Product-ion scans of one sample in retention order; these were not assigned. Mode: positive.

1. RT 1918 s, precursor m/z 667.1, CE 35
strong (>30%): 345.1
medium (5-30%): 323.1 330.0 269.1
weak (<5%): 230.1

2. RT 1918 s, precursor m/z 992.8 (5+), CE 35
strong (>30%): 764.3 1376.8 1105.3 949.0 1107.6 1048.2 1144.8 1187.6 821.5 1104.5

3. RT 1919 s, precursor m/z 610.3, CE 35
strong (>30%): 449.2 398.3 448.2 397.2 578.2
medium (5-30%): 366.3 195.1 437.2 369.2 365.1

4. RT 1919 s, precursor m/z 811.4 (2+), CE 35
strong (>30%): 736.9 680.2
medium (5-30%): 788.3 1165.6 722.9 666.2 681.0 1164.6 793.6 1222.5

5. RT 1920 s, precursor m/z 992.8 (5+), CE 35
strong (>30%): 1105.5 1107.3 1104.7 1048.3 1274.0 1188.8 1376.4 700.7 765.0 1144.9

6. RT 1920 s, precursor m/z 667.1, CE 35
strong (>30%): 345.0
medium (5-30%): 323.0 330.1
weak (<5%): 269.1 230.1 259.0 305.1 241.1

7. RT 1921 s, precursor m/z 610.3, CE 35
strong (>30%): 398.2 449.2 448.2 397.2
medium (5-30%): 578.2 195.1 366.1 437.2 236.1 369.2

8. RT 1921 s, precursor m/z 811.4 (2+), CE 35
strong (>30%): 736.9 680.2
medium (5-30%): 1165.5 722.9 788.4 666.2 681.0 1066.5 1222.6 789.0

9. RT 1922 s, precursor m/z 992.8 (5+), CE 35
strong (>30%): 1105.0 1048.3 949.4 764.3 1207.4 700.6 944.5 1145.4 1376.7 918.2

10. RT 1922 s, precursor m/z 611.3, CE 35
strong (>30%): 450.3 399.3 449.2 398.3 579.2 397.2
medium (5-30%): 448.2 438.2 195.1 366.2

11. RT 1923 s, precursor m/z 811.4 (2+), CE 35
strong (>30%): 736.7 680.2 737.4 788.5
medium (5-30%): 722.9 1165.5 666.3 681.0 793.6 1222.5

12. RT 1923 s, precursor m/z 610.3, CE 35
strong (>30%): 449.3 398.2 448.2 397.2 578.3
medium (5-30%): 195.1 366.2 369.2 437.1 365.3

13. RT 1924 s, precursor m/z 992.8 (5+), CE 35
strong (>30%): 1104.9 1274.4 1377.3 1048.5 765.0 1107.2 1236.1 934.6 1105.7 949.1

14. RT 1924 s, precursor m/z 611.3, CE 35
strong (>30%): 450.3 399.3 449.2 398.2 579.3 397.2
medium (5-30%): 448.3 438.2 195.1 370.2

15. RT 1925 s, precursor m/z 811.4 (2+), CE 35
strong (>30%): 736.9 680.4
medium (5-30%): 788.6 1165.5 722.8 666.2 679.8 1164.6 1222.6 1066.5

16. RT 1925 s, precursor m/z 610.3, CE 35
strong (>30%): 398.2 449.3 448.2 397.2 578.3
medium (5-30%): 195.2 366.3 437.2 369.3 436.2

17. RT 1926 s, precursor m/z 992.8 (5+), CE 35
strong (>30%): 1107.5 1104.6 1105.4 821.2 1236.0 945.1 1376.6
medium (5-30%): 700.4 1048.1 918.3

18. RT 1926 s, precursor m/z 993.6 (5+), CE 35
strong (>30%): 1104.9 1105.8 764.8 1274.3 1376.9 1108.0 1049.2 1048.4 1236.3 1107.3

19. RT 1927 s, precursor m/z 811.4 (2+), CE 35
strong (>30%): 736.8 680.2
medium (5-30%): 737.5 788.5 666.5 722.8 1165.5 680.9 1164.7 728.1

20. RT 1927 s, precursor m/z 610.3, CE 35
strong (>30%): 449.2 398.2 448.2 397.2 578.3
medium (5-30%): 195.1 437.2 366.3 436.2 368.1

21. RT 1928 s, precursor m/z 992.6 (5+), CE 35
strong (>30%): 1105.0 1048.7 1236.2 1274.2 764.7 1377.4 1107.4
medium (5-30%): 945.1 949.4 1048.0

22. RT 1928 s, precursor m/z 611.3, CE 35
strong (>30%): 450.3 399.3 449.2 398.2 579.2 397.2
medium (5-30%): 448.2 195.2 438.1 366.2

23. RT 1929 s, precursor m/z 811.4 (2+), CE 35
strong (>30%): 736.7 680.2
medium (5-30%): 737.6 788.3 1165.5 680.8 666.5 722.7 793.6 1222.6

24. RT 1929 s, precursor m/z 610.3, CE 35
strong (>30%): 398.2 449.2 448.2 397.2 578.2
medium (5-30%): 195.1 437.1 366.2 436.2 577.2

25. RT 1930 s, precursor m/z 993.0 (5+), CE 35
strong (>30%): 1107.4 1104.9 1048.7 949.5 1377.3 1273.9 700.5 1111.9 1376.4 820.8

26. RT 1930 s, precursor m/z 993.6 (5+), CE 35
strong (>30%): 1104.9 1105.8 1048.4 1107.4 949.3 764.7 1108.1 1377.7 1274.4 700.5

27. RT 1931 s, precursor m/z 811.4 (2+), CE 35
strong (>30%): 736.8 680.2 737.5
medium (5-30%): 788.5 1165.5 681.0 666.2 1164.5 793.6 722.7

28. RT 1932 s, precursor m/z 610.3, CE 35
strong (>30%): 449.3 398.2 448.2 397.2 578.4
medium (5-30%): 195.2 366.2 437.2 369.1 365.2

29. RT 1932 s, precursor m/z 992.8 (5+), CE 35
strong (>30%): 1104.8 1048.4 700.3 1376.5 948.9 1207.1 949.6 1274.0 821.7
medium (5-30%): 765.4

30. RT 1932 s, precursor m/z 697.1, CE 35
strong (>30%): 345.1
medium (5-30%): 330.1 353.1 260.1
weak (<5%): 335.0

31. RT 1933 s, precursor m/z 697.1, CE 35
strong (>30%): 345.0
medium (5-30%): 353.0 330.1 260.1

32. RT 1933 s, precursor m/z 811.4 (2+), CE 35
strong (>30%): 736.9 680.5
medium (5-30%): 788.5 1165.5 679.8 723.1 793.6 666.2 1222.6 1164.5

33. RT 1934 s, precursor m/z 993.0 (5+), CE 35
strong (>30%): 1104.8 764.6 1107.0 1273.9 1048.6 1114.4 1376.8 949.3 1105.4 1065.2

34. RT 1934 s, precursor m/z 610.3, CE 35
strong (>30%): 449.3 398.2 448.2 397.2 578.3
medium (5-30%): 195.2 366.1 437.2 369.2 365.1

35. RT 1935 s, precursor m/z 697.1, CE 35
strong (>30%): 345.0
medium (5-30%): 353.1 330.1 260.2
weak (<5%): 335.1 299.2

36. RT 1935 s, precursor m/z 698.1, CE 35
strong (>30%): 345.1 346.0
medium (5-30%): 353.0 330.1 331.2 354.1 260.1 261.1
weak (<5%): 299.1 335.0

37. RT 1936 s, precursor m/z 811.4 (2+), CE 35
strong (>30%): 736.8 680.2
medium (5-30%): 737.5 788.5 666.1 680.9 1165.5 793.5 722.7 1066.4

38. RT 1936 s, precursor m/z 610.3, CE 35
strong (>30%): 398.3 449.2 397.2 448.2 578.3
medium (5-30%): 195.2 366.2 436.2 437.2 577.5

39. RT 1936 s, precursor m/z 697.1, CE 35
strong (>30%): 345.0
medium (5-30%): 353.0 330.1 260.0
weak (<5%): 335.1 299.1

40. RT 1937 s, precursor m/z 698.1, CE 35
strong (>30%): 346.1 345.1
medium (5-30%): 353.0 354.1 330.1 331.1 260.1 261.1
weak (<5%): 335.1 336.1

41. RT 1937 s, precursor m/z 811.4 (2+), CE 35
strong (>30%): 736.8 680.2
medium (5-30%): 737.4 788.5 1165.5 722.7 666.5 681.0 793.6 1222.6

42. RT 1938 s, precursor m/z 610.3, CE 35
strong (>30%): 398.2 449.2 448.2 397.2 578.3
medium (5-30%): 195.1 366.2 436.0 437.2 369.3

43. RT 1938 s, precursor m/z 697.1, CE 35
strong (>30%): 345.1
medium (5-30%): 353.2 330.1 260.1
weak (<5%): 299.1

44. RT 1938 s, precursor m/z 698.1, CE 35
strong (>30%): 345.0 346.1
medium (5-30%): 353.0 331.1 354.0 330.1 260.2 261.2
weak (<5%): 300.1 271.1

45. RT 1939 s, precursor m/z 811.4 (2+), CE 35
strong (>30%): 736.7 680.3 737.5
medium (5-30%): 788.5 1165.5 666.4 722.8 1164.5 793.6 728.1

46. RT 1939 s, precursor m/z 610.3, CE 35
strong (>30%): 398.3 449.2 397.2 448.2 578.3
medium (5-30%): 195.1 366.2 436.3 236.1 437.1

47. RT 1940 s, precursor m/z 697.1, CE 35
strong (>30%): 345.1
medium (5-30%): 353.1 330.2 260.1
weak (<5%): 335.0 299.1

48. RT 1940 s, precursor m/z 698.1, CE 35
strong (>30%): 345.1 346.0
medium (5-30%): 331.1 330.1 354.0 353.0 260.2 261.1
weak (<5%): 335.0 299.1

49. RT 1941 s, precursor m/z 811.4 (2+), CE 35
strong (>30%): 736.8 680.2 737.5
medium (5-30%): 788.5 680.9 1165.5 722.8 666.3 793.6 1164.5

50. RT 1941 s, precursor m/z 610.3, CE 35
strong (>30%): 449.3 398.2 448.2 397.3 578.2
medium (5-30%): 195.1 366.3 437.2 369.3 365.4

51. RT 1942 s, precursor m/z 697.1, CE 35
strong (>30%): 345.1
medium (5-30%): 330.0 353.0 260.2
weak (<5%): 299.2 335.1

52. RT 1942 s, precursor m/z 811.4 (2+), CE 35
strong (>30%): 736.9 680.6
medium (5-30%): 680.0 788.4 1165.5 793.6 666.2 723.1 1164.5 1066.4

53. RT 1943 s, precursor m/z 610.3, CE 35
strong (>30%): 449.2 398.2 448.2 397.2 578.3
medium (5-30%): 195.1 437.2 366.2 236.3 365.2

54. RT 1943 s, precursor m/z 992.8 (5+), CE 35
strong (>30%): 1104.7 1145.1 1274.1 1048.4 1107.1 764.6 700.3 1182.5 944.6 1105.7

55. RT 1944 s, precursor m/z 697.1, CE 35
strong (>30%): 345.1
medium (5-30%): 353.1 330.0 260.1
weak (<5%): 335.1

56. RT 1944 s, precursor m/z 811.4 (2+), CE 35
strong (>30%): 736.9 680.2
medium (5-30%): 788.5 1165.5 666.5 681.0 722.7 1164.6 794.1 1222.5

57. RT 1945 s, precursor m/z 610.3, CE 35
strong (>30%): 398.2 449.2 448.1 397.2 578.2
medium (5-30%): 366.2 195.2 437.2 369.2 436.1

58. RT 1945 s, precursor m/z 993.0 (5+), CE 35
strong (>30%): 1104.9 1107.4 1048.3 949.3 1235.8 944.8 934.7 1105.8
medium (5-30%): 1376.5 893.2

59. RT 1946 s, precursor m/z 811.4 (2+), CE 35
strong (>30%): 736.7 680.4 737.5
medium (5-30%): 788.3 1165.5 666.1 722.8 793.6 1164.6 1066.5

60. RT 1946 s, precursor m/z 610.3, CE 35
strong (>30%): 449.2 398.3 448.2 397.2 578.2
medium (5-30%): 195.1 366.3 437.2 365.2 368.2

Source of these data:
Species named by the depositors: Spinacia oleracea
Instrument: LTQ-FT (Thermo Fisher Scientific)
Sample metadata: tissue: leaf; organism: Spinacia oleracea; cultivar: Kurohaminstarland
Data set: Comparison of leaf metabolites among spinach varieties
